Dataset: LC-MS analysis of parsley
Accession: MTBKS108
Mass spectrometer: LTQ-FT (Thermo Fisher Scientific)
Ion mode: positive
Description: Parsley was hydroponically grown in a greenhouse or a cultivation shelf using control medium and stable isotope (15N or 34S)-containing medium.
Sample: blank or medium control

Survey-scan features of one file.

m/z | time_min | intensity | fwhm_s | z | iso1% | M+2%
287.221 | 33.99 | 6.2e3 | 103 | 1 | 24 | -
526.168 | 34.06 | 4.8e3 | 18 | - | - | -
649.974 | 34.06 | 4.4e3 | 9 | - | - | -
526.176 | 34.10 | 4.4e3 | 25 | - | - | -
526.163 | 34.14 | 4.4e3 | 18 | - | - | -
649.983 | 34.18 | 5.8e3 | 30 | - | - | -
1381.169 | 34.29 | 4.1e3 | 9 | - | - | -
649.993 | 34.48 | 6.0e3 | 39 | - | - | -
526.186 | 34.48 | 4.9e3 | 16 | - | - | -
581.580 | 34.48 | 4.7e3 | 18 | - | - | -
300.201 | 34.52 | 8.6e3 | 20 | 1 | 18 | -
249.206 | 34.52 | 7.1e3 | 11 | - | - | -
581.593 | 34.55 | 6.0e3 | 11 | - | - | -
613.903 | 34.55 | 4.2e3 | 16 | - | - | -
650.013 | 34.59 | 5.4e3 | 9 | - | - | -
736.679 | 34.59 | 4.2e3 | 18 | - | - | -
480.436 | 34.63 | 4.5e3 | 20 | - | - | -
1381.192 | 34.63 | 4.5e3 | 29 | - | - | -
581.574 | 34.67 | 6.8e3 | 30 | - | - | -
526.189 | 34.67 | 6.0e3 | 43 | - | - | -
526.179 | 34.67 | 4.5e3 | 9 | - | - | -
392.287 | 34.71 | 5.6e3 | 41 | - | - | -
249.206 | 34.74 | 8.4e3 | 23 | 1 | 21 | -
526.196 | 34.74 | 5.6e3 | 11 | - | - | -
198.185 | 34.74 | 4.2e3 | 23 | - | - | -
581.563 | 34.82 | 6.8e3 | 23 | - | - | -
526.179 | 34.82 | 6.3e3 | 11 | - | - | -
649.980 | 34.82 | 6.2e3 | 23 | - | - | -
613.871 | 34.82 | 4.7e3 | 18 | - | - | -
736.652 | 34.82 | 4.4e3 | 34 | - | - | -
526.196 | 34.93 | 5.6e3 | 7 | - | - | -
480.441 | 34.93 | 4.6e3 | 23 | - | - | -
736.668 | 34.97 | 4.5e3 | 23 | - | - | -
581.602 | 35.05 | 5.1e3 | 14 | - | - | -
526.216 | 35.05 | 4.4e3 | 12 | - | - | -
650.029 | 35.09 | 4.9e3 | 9 | - | - | -
526.225 | 35.09 | 4.2e3 | 12 | - | - | -
736.650 | 35.24 | 4.2e3 | 9 | - | - | -
649.995 | 35.28 | 4.6e3 | 18 | - | - | -
249.206 | 35.35 | 8.2e3 | 87 | - | - | -
650.009 | 35.35 | 5.2e3 | 18 | - | - | -
266.232 | 35.39 | 8.4e3 | 151 | - | - | -
581.593 | 35.39 | 6.7e3 | 43 | - | - | -
392.287 | 35.43 | 5.8e3 | 89 | - | - | -
650.017 | 35.43 | 5.6e3 | 34 | - | - | -
736.684 | 35.43 | 4.6e3 | 50 | - | - | -
613.902 | 35.43 | 4.6e3 | 34 | - | - | -
650.002 | 35.54 | 5.3e3 | 25 | - | - | -
526.197 | 35.54 | 5.2e3 | 23 | - | - | -
287.221 | 35.62 | 5.5e3 | 85 | - | - | -
690.637 | 35.66 | 4.2e3 | 53 | - | - | -
526.205 | 35.70 | 6.3e3 | 18 | - | - | -
613.899 | 35.70 | 4.8e3 | 28 | - | - | -
480.449 | 35.70 | 4.3e3 | 48 | - | - | -
736.646 | 35.73 | 4.1e3 | 71 | - | - | -
581.569 | 35.77 | 5.9e3 | 28 | - | - | -
649.986 | 35.77 | 5.4e3 | 28 | - | - | -
526.182 | 35.77 | 5.4e3 | 28 | - | - | -
266.232 | 35.85 | 9.1e3 | 32 | - | - | -
581.585 | 35.85 | 5.0e3 | 25 | - | - | -
526.193 | 35.89 | 5.5e3 | 18 | - | - | -
581.578 | 35.92 | 5.6e3 | 21 | - | - | -
649.999 | 35.92 | 4.7e3 | 23 | - | - | -
1381.202 | 35.92 | 4.1e3 | 18 | - | - | -
526.200 | 35.96 | 4.6e3 | 16 | - | - | -
344.227 | 36.15 | 7.9e3 | 11 | - | - | -
581.565 | 36.15 | 6.2e3 | 34 | - | - | -
526.179 | 36.15 | 5.7e3 | 46 | - | - | -
480.428 | 36.19 | 4.4e3 | 11 | - | - | -
613.877 | 36.19 | 4.2e3 | 18 | - | - | -
649.988 | 36.23 | 5.0e3 | 7 | - | - | -
736.652 | 36.23 | 4.3e3 | 14 | - | - | -
344.228 | 36.31 | 9.4e3 | 14 | 1 | 16 | -
649.970 | 36.31 | 5.4e3 | 37 | - | - | -
581.549 | 36.31 | 5.4e3 | 23 | - | - | -
526.163 | 36.31 | 4.7e3 | 21 | - | - | -
736.629 | 36.31 | 4.2e3 | 32 | - | - | -
613.861 | 36.31 | 4.2e3 | 34 | - | - | -
249.206 | 36.34 | 9.0e3 | 14 | - | - | -
266.232 | 36.34 | 7.0e3 | 14 | 1 | 18 | -
526.171 | 36.42 | 5.0e3 | 32 | - | - | -
1381.136 | 36.46 | 4.4e3 | 32 | - | - | -
581.532 | 36.50 | 4.5e3 | 16 | - | - | -
249.206 | 36.54 | 7.7e3 | 21 | 1 | 15 | -
581.556 | 36.54 | 6.0e3 | 30 | - | - | -
650.003 | 36.65 | 5.4e3 | 16 | - | - | -
581.589 | 36.65 | 5.4e3 | 32 | - | - | -
526.202 | 36.65 | 5.1e3 | 9 | - | - | -
581.582 | 36.69 | 6.2e3 | 14 | - | - | -
526.194 | 36.69 | 5.5e3 | 21 | - | - | -
613.878 | 36.76 | 4.2e3 | 14 | - | - | -
649.992 | 36.80 | 5.4e3 | 21 | - | - | -
581.562 | 36.96 | 6.9e3 | 44 | - | - | -
249.206 | 37.03 | 7.5e3 | 25 | 1 | 19 | -
287.221 | 37.07 | 5.4e3 | 35 | 1 | 23 | -
613.869 | 37.07 | 4.5e3 | 16 | - | - | -
249.206 | 37.19 | 7.3e3 | 14 | - | - | -
736.670 | 37.19 | 4.2e3 | 18 | - | - | -
581.580 | 37.23 | 7.8e3 | 12 | - | - | -
526.193 | 37.23 | 6.9e3 | 12 | - | - | -
650.000 | 37.23 | 6.2e3 | 9 | - | - | -
613.889 | 37.23 | 5.1e3 | 37 | - | - | -
552.501 | 37.23 | 4.2e3 | 25 | - | - | -
613.872 | 37.30 | 4.1e3 | 28 | - | - | -
581.570 | 37.38 | 6.0e3 | 37 | - | - | -
526.185 | 37.42 | 5.7e3 | 23 | - | - | -
392.287 | 37.49 | 6.4e3 | 120 | - | - | -
649.994 | 37.53 | 5.0e3 | 32 | - | - | -
249.206 | 37.61 | 8.3e3 | 41 | - | - | -
526.196 | 37.61 | 4.4e3 | 21 | - | - | -
613.881 | 37.65 | 4.1e3 | 23 | - | - | -
266.232 | 37.68 | 9.6e3 | 170 | 1 | 17 | -
526.203 | 37.91 | 6.0e3 | 32 | - | - | -
650.011 | 37.91 | 5.4e3 | 30 | - | - | -
480.447 | 37.91 | 4.5e3 | 30 | - | - | -
690.634 | 37.91 | 4.2e3 | 32 | - | - | -
1381.221 | 37.91 | 4.2e3 | 35 | - | - | -
581.602 | 37.99 | 5.7e3 | 23 | - | - | -
526.213 | 37.99 | 5.0e3 | 7 | - | - | -
581.591 | 38.03 | 6.6e3 | 30 | - | - | -
613.900 | 38.03 | 4.3e3 | 28 | - | - | -
581.583 | 38.07 | 6.5e3 | 32 | - | - | -
526.196 | 38.07 | 5.9e3 | 16 | - | - | -
736.673 | 38.07 | 4.1e3 | 60 | - | - | -
649.996 | 38.11 | 4.3e3 | 14 | - | - | -
249.206 | 38.22 | 7.3e3 | 14 | - | - | -
581.563 | 38.22 | 4.7e3 | 12 | - | - | -
1381.170 | 38.22 | 4.1e3 | 28 | - | - | -
581.612 | 38.26 | 4.6e3 | 7 | - | - | -
650.048 | 38.30 | 4.7e3 | 12 | - | - | -
249.206 | 38.38 | 8.7e3 | 16 | - | - | -
581.574 | 38.42 | 5.1e3 | 16 | - | - | -
649.992 | 38.42 | 4.7e3 | 9 | - | - | -
650.004 | 38.53 | 5.2e3 | 23 | - | - | -
613.895 | 38.53 | 4.1e3 | 21 | - | - | -
581.612 | 38.68 | 5.0e3 | 11 | - | - | -
650.034 | 38.68 | 4.4e3 | 23 | - | - | -
581.593 | 38.83 | 7.1e3 | 30 | - | - | -
650.013 | 38.83 | 5.7e3 | 30 | - | - | -
287.221 | 38.83 | 5.6e3 | 198 | - | - | -
526.198 | 38.83 | 4.9e3 | 30 | - | - | -
690.638 | 38.83 | 4.4e3 | 23 | - | - | -
526.209 | 38.91 | 6.5e3 | 14 | - | - | -
613.908 | 38.91 | 4.4e3 | 18 | - | - | -
581.601 | 38.95 | 4.9e3 | 25 | - | - | -
650.023 | 38.95 | 4.5e3 | 27 | - | - | -
480.423 | 39.02 | 4.4e3 | 9 | - | - | -
736.644 | 39.02 | 4.2e3 | 16 | - | - | -
613.875 | 39.02 | 4.1e3 | 21 | - | - | -
249.206 | 39.06 | 7.5e3 | 34 | - | - | -
526.179 | 39.06 | 5.6e3 | 18 | - | - | -
581.568 | 39.10 | 5.9e3 | 9 | - | - | -
526.185 | 39.14 | 4.3e3 | 35 | - | - | -
581.583 | 39.22 | 6.4e3 | 14 | - | - | -
650.002 | 39.22 | 5.6e3 | 14 | - | - | -
526.196 | 39.22 | 5.6e3 | 23 | - | - | -
613.892 | 39.22 | 4.8e3 | 16 | - | - | -
480.442 | 39.22 | 4.6e3 | 25 | - | - | -
736.666 | 39.22 | 4.1e3 | 7 | - | - | -
480.438 | 39.26 | 4.5e3 | 30 | - | - | -
526.176 | 39.37 | 5.3e3 | 23 | - | - | -
649.973 | 39.37 | 4.8e3 | 9 | - | - | -
266.232 | 39.49 | 8.9e3 | 42 | - | - | -
649.993 | 39.49 | 5.0e3 | 14 | - | - | -
736.657 | 39.49 | 4.4e3 | 42 | - | - | -
581.590 | 39.56 | 6.2e3 | 21 | - | - | -
526.202 | 39.56 | 5.7e3 | 9 | - | - | -
199.988 | 39.56 | 4.2e3 | 16 | - | - | -
227.983 | 39.60 | 4.2e3 | 14 | - | - | -
581.575 | 39.64 | 6.8e3 | 32 | - | - | -
526.188 | 39.64 | 6.5e3 | 25 | - | - | -
480.435 | 39.64 | 5.0e3 | 16 | - | - | -
249.206 | 39.79 | 8.6e3 | 74 | 1 | 17 | -
581.596 | 39.79 | 6.3e3 | 12 | - | - | -
526.206 | 39.79 | 5.6e3 | 17 | - | - | -
613.907 | 39.79 | 4.6e3 | 9 | - | - | -
526.215 | 39.83 | 6.0e3 | 35 | - | - | -
581.578 | 39.92 | 6.4e3 | 19 | - | - | -
650.001 | 39.92 | 5.8e3 | 12 | - | - | -
480.438 | 39.92 | 4.4e3 | 17 | - | - | -
198.185 | 39.92 | 4.3e3 | 42 | - | - | -
526.192 | 39.96 | 6.0e3 | 19 | - | - | -
649.994 | 40.07 | 5.3e3 | 17 | - | - | -
1381.193 | 40.07 | 4.5e3 | 17 | - | - | -
324.207 | 40.22 | 8.4e3 | 11 | - | - | -
392.287 | 40.22 | 5.7e3 | 111 | - | - | -
581.608 | 40.22 | 4.9e3 | 11 | - | - | -
249.206 | 40.45 | 8.2e3 | 30 | - | - | -
526.185 | 40.45 | 4.2e3 | 39 | - | - | -
649.982 | 40.49 | 4.5e3 | 21 | - | - | -
526.178 | 40.49 | 4.3e3 | 16 | - | - | -
650.019 | 40.57 | 5.1e3 | 14 | - | - | -
613.908 | 40.57 | 4.1e3 | 23 | - | - | -
324.207 | 40.68 | 9.0e3 | 74 | 1 | 25 | -
1381.235 | 40.68 | 4.1e3 | 18 | - | - | -
581.599 | 40.84 | 5.4e3 | 30 | - | - | -
526.212 | 40.84 | 4.1e3 | 44 | - | - | -
526.202 | 40.91 | 5.5e3 | 44 | - | - | -
613.898 | 40.91 | 4.4e3 | 30 | - | - | -
198.185 | 40.95 | 4.1e3 | 48 | - | - | -
480.448 | 41.14 | 4.3e3 | 64 | - | - | -
581.590 | 41.18 | 6.0e3 | 44 | - | - | -
650.009 | 41.22 | 5.7e3 | 30 | - | - | -
736.673 | 41.22 | 4.2e3 | 41 | - | - | -
581.579 | 41.33 | 5.6e3 | 14 | - | - | -
480.442 | 41.33 | 4.2e3 | 32 | - | - | -
526.171 | 41.41 | 5.7e3 | 7 | - | - | -
736.633 | 41.41 | 4.1e3 | 9 | - | - | -
249.206 | 41.49 | 8.0e3 | 9 | - | - | -
198.185 | 41.49 | 4.1e3 | 69 | - | - | -
581.600 | 41.56 | 5.0e3 | 18 | - | - | -
650.023 | 41.56 | 4.7e3 | 11 | - | - | -
526.211 | 41.56 | 4.1e3 | 23 | - | - | -
649.997 | 41.60 | 5.6e3 | 11 | - | - | -
249.206 | 41.64 | 8.3e3 | 30 | - | - | -
287.221 | 41.68 | 5.1e3 | 71 | - | - | -
480.444 | 41.79 | 4.2e3 | 32 | - | - | -
581.579 | 41.91 | 6.2e3 | 39 | - | - | -
526.189 | 41.91 | 5.9e3 | 30 | - | - | -
480.437 | 41.91 | 4.5e3 | 41 | - | - | -
1381.201 | 41.94 | 4.5e3 | 18 | - | - | -
581.564 | 41.98 | 7.0e3 | 25 | - | - | -
526.179 | 41.98 | 6.7e3 | 27 | - | - | -
649.980 | 41.98 | 6.0e3 | 16 | - | - | -
613.875 | 41.98 | 5.1e3 | 7 | - | - | -
526.193 | 42.06 | 4.4e3 | 44 | - | - | -
736.666 | 42.06 | 4.1e3 | 21 | - | - | -
581.572 | 42.25 | 5.2e3 | 23 | - | - | -
649.981 | 42.33 | 5.3e3 | 44 | - | - | -
480.423 | 42.33 | 4.3e3 | 16 | - | - | -
613.883 | 42.33 | 4.1e3 | 39 | - | - | -
249.206 | 42.44 | 8.4e3 | 41 | - | - | -
581.553 | 42.44 | 6.1e3 | 21 | - | - | -
526.168 | 42.44 | 5.4e3 | 21 | - | - | -
649.968 | 42.44 | 5.3e3 | 14 | - | - | -
324.207 | 42.52 | 9.1e3 | 67 | - | - | -
690.615 | 42.71 | 4.1e3 | 57 | - | - | -
526.186 | 42.75 | 5.8e3 | 37 | - | - | -
1381.162 | 42.94 | 4.1e3 | 41 | - | - | -
581.563 | 43.02 | 6.2e3 | 55 | - | - | -
233.186 | 43.02 | 5.9e3 | 11 | - | - | -
526.177 | 43.05 | 5.7e3 | 53 | - | - | -
188.127 | 43.05 | 5.5e3 | 11 | 1 | 15 | -
1381.191 | 43.13 | 4.3e3 | 41 | - | - | -
188.128 | 43.17 | 8.0e3 | 11 | - | - | -
650.001 | 43.17 | 5.6e3 | 20 | - | - | -
188.128 | 43.20 | 7.2e3 | 27 | - | - | -
233.186 | 43.20 | 6.7e3 | 16 | - | - | -
318.191 | 43.20 | 4.2e3 | 23 | 1 | 21 | -
581.591 | 43.28 | 5.2e3 | 18 | - | - | -
287.221 | 43.28 | 5.2e3 | 142 | - | - | -
480.444 | 43.28 | 4.1e3 | 36 | - | - | -
324.207 | 43.39 | 9.3e3 | 147 | - | - | -
613.881 | 43.39 | 4.6e3 | 18 | - | - | -
736.652 | 43.39 | 4.3e3 | 16 | - | - | -
249.206 | 43.47 | 8.5e3 | 62 | 1 | 20 | -
581.572 | 43.47 | 7.1e3 | 25 | - | - | -
649.990 | 43.47 | 6.3e3 | 18 | - | - | -
1381.184 | 43.47 | 4.5e3 | 14 | - | - | -
526.186 | 43.51 | 6.7e3 | 20 | - | - | -
480.431 | 43.51 | 4.7e3 | 18 | - | - | -
199.988 | 43.51 | 4.3e3 | 14 | - | - | -
581.556 | 43.58 | 5.2e3 | 11 | - | - | -
526.171 | 43.58 | 4.3e3 | 11 | - | - | -
318.191 | 43.66 | 5.7e3 | 27 | - | - | -
392.287 | 43.81 | 6.8e3 | 666 | - | - | -
318.191 | 43.81 | 4.2e3 | 32 | - | - | -
581.579 | 43.85 | 6.3e3 | 18 | - | - | -
526.192 | 43.85 | 6.2e3 | 18 | - | - | -
649.999 | 43.85 | 5.7e3 | 53 | - | - | -
613.890 | 43.85 | 4.7e3 | 48 | - | - | -
480.437 | 43.85 | 4.5e3 | 18 | - | - | -
249.206 | 43.89 | 8.4e3 | 27 | - | - | -
581.582 | 44.00 | 6.4e3 | 28 | - | - | -
526.198 | 44.00 | 5.4e3 | 16 | - | - | -
526.176 | 44.12 | 4.6e3 | 21 | - | - | -
581.561 | 44.12 | 4.5e3 | 12 | - | - | -
581.552 | 44.16 | 6.2e3 | 9 | - | - | -
526.168 | 44.16 | 5.3e3 | 12 | - | - | -
581.599 | 44.23 | 6.5e3 | 14 | - | - | -
650.021 | 44.23 | 6.5e3 | 11 | - | - | -
526.210 | 44.23 | 6.0e3 | 21 | - | - | -
287.221 | 44.23 | 5.4e3 | 25 | - | - | -
613.909 | 44.23 | 4.6e3 | 16 | - | - | -
480.452 | 44.23 | 4.2e3 | 30 | - | - | -
249.206 | 44.31 | 8.3e3 | 23 | - | - | -
526.195 | 44.39 | 5.2e3 | 32 | - | - | -
581.590 | 44.50 | 6.3e3 | 18 | - | - | -
650.010 | 44.50 | 5.4e3 | 14 | - | - | -
526.202 | 44.54 | 6.0e3 | 16 | - | - | -
613.899 | 44.54 | 4.6e3 | 9 | - | - | -
287.221 | 44.54 | 4.3e3 | 28 | 1 | 27 | -
249.206 | 44.65 | 8.2e3 | 16 | 1 | 17 | -
581.555 | 44.69 | 5.5e3 | 14 | - | - | -
581.572 | 44.77 | 6.8e3 | 69 | - | - | -
526.185 | 44.77 | 6.3e3 | 53 | - | - | -
480.431 | 44.77 | 4.1e3 | 71 | - | - | -
198.185 | 44.81 | 4.4e3 | 32 | - | - | -
581.562 | 44.88 | 5.8e3 | 21 | - | - | -
287.221 | 44.88 | 5.6e3 | 293 | - | - | -
649.978 | 44.88 | 5.0e3 | 25 | - | - | -
526.177 | 44.88 | 4.8e3 | 37 | - | - | -
736.645 | 44.88 | 4.1e3 | 16 | - | - | -
526.170 | 44.92 | 4.7e3 | 44 | - | - | -
249.206 | 45.00 | 7.9e3 | 18 | - | - | -
306.191 | 45.00 | 5.5e3 | 55 | - | - | -
649.961 | 45.04 | 4.2e3 | 16 | - | - | -
649.988 | 45.23 | 6.1e3 | 44 | - | - | -
613.881 | 45.23 | 4.2e3 | 18 | - | - | -
581.582 | 45.42 | 6.3e3 | 30 | - | - | -
526.191 | 45.42 | 5.7e3 | 51 | - | - | -
526.198 | 45.50 | 5.1e3 | 28 | - | - | -
581.596 | 45.57 | 5.6e3 | 32 | - | - | -
650.016 | 45.57 | 4.9e3 | 25 | - | - | -
613.902 | 45.65 | 4.4e3 | 16 | - | - | -
249.206 | 45.69 | 8.5e3 | 42 | - | - | -
581.588 | 45.69 | 6.4e3 | 42 | - | - | -
650.008 | 45.69 | 5.6e3 | 21 | - | - | -
581.560 | 45.77 | 5.2e3 | 9 | - | - | -
249.206 | 45.92 | 7.0e3 | 16 | - | - | -
480.428 | 46.07 | 4.3e3 | 39 | - | - | -
526.179 | 46.11 | 6.0e3 | 18 | - | - | -
581.566 | 46.11 | 5.9e3 | 34 | - | - | -
649.982 | 46.11 | 5.6e3 | 14 | - | - | -
736.642 | 46.11 | 4.2e3 | 18 | - | - | -
480.433 | 46.19 | 4.3e3 | 25 | - | - | -
736.655 | 46.27 | 4.4e3 | 25 | - | - | -
249.206 | 46.30 | 9.1e3 | 32 | - | - | -
581.575 | 46.34 | 6.6e3 | 30 | - | - | -
526.189 | 46.34 | 6.4e3 | 30 | - | - | -
649.995 | 46.38 | 6.0e3 | 28 | - | - | -
526.196 | 46.38 | 4.8e3 | 16 | - | - | -
613.884 | 46.38 | 4.4e3 | 21 | - | - | -
650.005 | 46.46 | 5.7e3 | 25 | - | - | -
581.582 | 46.46 | 5.4e3 | 18 | - | - | -
581.555 | 46.57 | 6.1e3 | 12 | - | - | -
649.967 | 46.57 | 5.3e3 | 21 | - | - | -
613.860 | 46.57 | 4.2e3 | 14 | - | - | -
526.174 | 46.61 | 5.9e3 | 14 | - | - | -
736.639 | 46.61 | 4.4e3 | 16 | - | - | -
1381.135 | 46.61 | 4.3e3 | 12 | - | - | -
480.417 | 46.61 | 4.1e3 | 9 | - | - | -
581.545 | 46.73 | 5.7e3 | 19 | - | - | -
526.162 | 46.73 | 5.1e3 | 19 | - | - | -
581.568 | 46.81 | 7.1e3 | 15 | - | - | -
526.183 | 46.81 | 6.4e3 | 19 | - | - | -
690.606 | 46.81 | 4.3e3 | 21 | - | - | -
613.874 | 46.81 | 4.3e3 | 24 | - | - | -
480.429 | 46.81 | 4.2e3 | 14 | - | - | -
649.988 | 46.84 | 4.7e3 | 12 | - | - | -
581.595 | 46.93 | 6.7e3 | 17 | - | - | -
526.204 | 46.93 | 5.7e3 | 24 | - | - | -
480.445 | 46.93 | 4.6e3 | 53 | - | - | -
198.185 | 46.97 | 4.7e3 | 86 | - | - | -
526.212 | 46.97 | 4.5e3 | 17 | - | - | -
581.580 | 47.01 | 5.3e3 | 17 | - | - | -
649.999 | 47.01 | 5.1e3 | 12 | - | - | -
1381.219 | 47.05 | 4.1e3 | 26 | - | - | -
650.011 | 47.09 | 5.6e3 | 33 | - | - | -
736.648 | 47.12 | 4.2e3 | 7 | - | - | -
581.575 | 47.20 | 4.9e3 | 23 | - | - | -
249.206 | 47.28 | 8.6e3 | 11 | - | - | -
526.190 | 47.39 | 5.3e3 | 35 | - | - | -
526.202 | 47.43 | 5.8e3 | 27 | - | - | -
526.210 | 47.47 | 5.3e3 | 39 | - | - | -
650.020 | 47.47 | 4.9e3 | 37 | - | - | -
199.988 | 47.54 | 4.2e3 | 23 | - | - | -
249.206 | 47.66 | 8.9e3 | 23 | - | - | -
650.009 | 47.66 | 4.3e3 | 16 | - | - | -
480.438 | 47.77 | 4.1e3 | 55 | - | - | -
526.184 | 47.85 | 5.2e3 | 14 | - | - | -
649.988 | 47.85 | 4.8e3 | 16 | - | - | -
613.879 | 47.85 | 4.1e3 | 16 | - | - | -
581.572 | 47.89 | 5.9e3 | 28 | - | - | -
436.342 | 47.97 | 4.9e3 | 69 | - | - | -
198.185 | 47.97 | 4.1e3 | 53 | - | - | -
581.559 | 48.00 | 6.5e3 | 14 | - | - | -
649.976 | 48.00 | 5.9e3 | 23 | - | - | -
526.174 | 48.00 | 5.7e3 | 28 | - | - | -
736.635 | 48.00 | 4.3e3 | 23 | - | - | -
364.233 | 48.04 | 4.1e3 | 55 | - | - | -
581.591 | 48.08 | 4.7e3 | 16 | - | - | -
651.155 | 48.12 | 4.3e3 | 18 | 1 | 25 | -
613.891 | 48.12 | 4.1e3 | 23 | - | - | -
690.621 | 48.23 | 4.2e3 | 44 | - | - | -
581.575 | 48.27 | 7.0e3 | 21 | - | - | -
526.188 | 48.27 | 6.3e3 | 21 | - | - | -
352.233 | 48.27 | 4.9e3 | 143 | - | - | -
480.434 | 48.27 | 4.7e3 | 21 | - | - | -
736.657 | 48.27 | 4.2e3 | 12 | - | - | -
249.206 | 48.31 | 8.5e3 | 21 | - | - | -
613.884 | 48.35 | 4.7e3 | 21 | - | - | -
1381.192 | 48.35 | 4.5e3 | 28 | - | - | -
249.206 | 48.46 | 8.8e3 | 37 | - | - | -
526.178 | 48.46 | 5.8e3 | 21 | - | - | -
480.422 | 48.46 | 4.1e3 | 16 | - | - | -
526.188 | 48.62 | 4.7e3 | 27 | - | - | -
581.565 | 48.81 | 6.4e3 | 46 | - | - | -
526.179 | 48.81 | 5.3e3 | 27 | - | - | -
649.980 | 48.81 | 5.0e3 | 23 | - | - | -
